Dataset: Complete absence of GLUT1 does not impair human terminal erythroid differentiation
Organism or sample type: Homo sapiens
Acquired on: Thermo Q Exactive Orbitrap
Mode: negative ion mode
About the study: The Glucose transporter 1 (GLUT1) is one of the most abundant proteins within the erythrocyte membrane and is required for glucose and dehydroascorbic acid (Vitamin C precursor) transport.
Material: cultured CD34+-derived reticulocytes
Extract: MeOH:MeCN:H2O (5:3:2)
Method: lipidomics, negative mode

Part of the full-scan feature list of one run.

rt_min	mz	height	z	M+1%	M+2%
2.24	664.347	2.3e4	-	-	-
2.24	425.328	1.9e4	-	-	-
2.24	1109.722	1.7e4	-	-	-
2.24	309.244	1.3e4	-	-	-
2.24	139.006	1.2e4	-	-	-
2.25	381.232	1.4e5	1	22	-
2.25	617.333	7.5e4	1	42	-
2.25	555.333	6.9e4	-	-	-
2.25	321.134	5.7e4	-	-	-
2.25	509.327	4.9e4	-	-	-
2.25	291.197	4.5e4	-	-	-
2.25	313.275	4.0e4	-	-	-
2.25	592.326	3.8e4	-	-	-
2.25	647.320	2.1e4	-	-	-
2.25	636.388	1.9e4	-	-	-
2.25	701.332	1.2e4	-	-	-
2.25	166.098	1.2e4	-	-	-
2.26	630.342	6.5e4	-	-	-
2.26	582.281	5.2e4	-	-	-
2.26	303.233	4.4e4	-	-	-
2.26	409.236	4.3e4	-	-	-
2.26	625.375	3.1e4	-	-	-
2.26	620.321	3.0e4	-	-	-
2.26	528.309	2.2e4	-	-	-
2.26	585.256	2.0e4	-	-	-
2.26	1028.158	1.8e4	-	-	-
2.26	241.108	1.6e4	-	-	-
2.26	227.989	1.3e4	-	-	-
2.26	238.948	1.2e4	-	-	-
2.26	174.860	1.1e4	-	-	-
2.27	285.244	9.1e4	1	22	-
2.27	504.309	8.2e4	-	-	-
2.27	425.258	7.4e4	-	-	-
2.27	469.284	4.5e4	-	-	-
2.27	429.286	4.4e4	-	-	-
2.27	421.203	4.4e4	-	-	-
2.27	267.233	4.1e4	-	-	-
2.27	808.427	3.8e4	-	-	-
2.27	768.447	3.5e4	-	-	-
2.27	424.178	3.3e4	-	-	-
2.27	136.056	3.3e4	-	-	-
2.27	355.286	3.2e4	-	-	-
2.27	652.347	2.5e4	-	-	-
2.27	557.334	1.7e4	-	-	-
2.27	204.114	1.6e4	-	-	-
2.27	153.091	1.5e4	-	-	-
2.27	216.853	1.4e4	-	-	-
2.27	766.403	1.4e5	1	40	-
2.27	703.407	9.7e4	1	34	-
2.27	653.302	8.6e4	-	-	-
2.27	606.342	6.0e4	-	-	-
2.27	445.296	2.8e4	-	-	-
2.27	340.116	2.6e4	-	-	-
2.27	863.389	2.3e4	-	-	-
2.27	455.338	2.0e4	-	-	-
2.28	587.359	8.1e4	1	34	-
2.28	594.342	6.3e4	-	-	-
2.28	161.913	6.1e4	-	-	-
2.28	417.211	5.7e4	-	-	-
2.28	650.354	4.1e4	-	-	-
2.28	552.273	3.9e4	-	-	-
2.28	925.462	2.8e4	-	-	-
2.28	265.181	2.4e4	-	-	-
2.28	550.315	2.3e4	-	-	-
2.28	465.322	1.6e4	-	-	-
2.28	198.077	1.5e4	-	-	-
2.28	340.257	1.2e4	-	-	-
2.29	572.337	3.2e4	-	-	-
2.29	726.420	2.8e4	-	-	-
2.29	806.411	2.2e4	-	-	-
2.30	476.278	1.3e5	1	26	-
2.30	568.982	6.3e4	-	-	-
2.30	321.220	5.3e4	-	-	-
2.30	305.249	4.1e4	-	-	-
2.30	375.203	3.5e4	-	-	-
2.30	953.493	2.1e4	-	-	-
2.30	571.350	1.8e4	-	-	-
2.31	458.349	1.6e5	1	28	-
2.31	527.338	8.3e4	-	-	-
2.31	1093.614	7.0e4	1	58	-
2.31	535.304	6.9e4	1	28	-
2.31	414.359	5.0e4	-	-	-
2.31	524.336	4.7e4	1	54	-
2.31	266.103	4.0e4	-	-	-
2.31	629.003	3.7e4	-	-	-
2.31	255.228	3.7e4	-	-	-
2.31	660.338	3.6e4	-	-	-
2.31	790.416	3.3e4	-	-	-
2.31	764.435	2.3e4	-	-	-
2.31	648.353	2.1e4	-	-	-
2.31	255.219	2.1e4	-	-	-
2.31	202.108	1.6e4	-	-	-
2.31	242.005	1.5e4	-	-	-
2.32	759.342	1.6e5	1	51	-
2.32	347.259	1.4e5	-	-	-
2.32	339.290	9.8e4	1	22	-
2.32	666.363	8.5e4	-	-	-
2.32	629.370	5.9e4	-	-	-
2.32	743.380	5.1e4	-	-	-
2.32	618.326	3.4e4	-	-	-
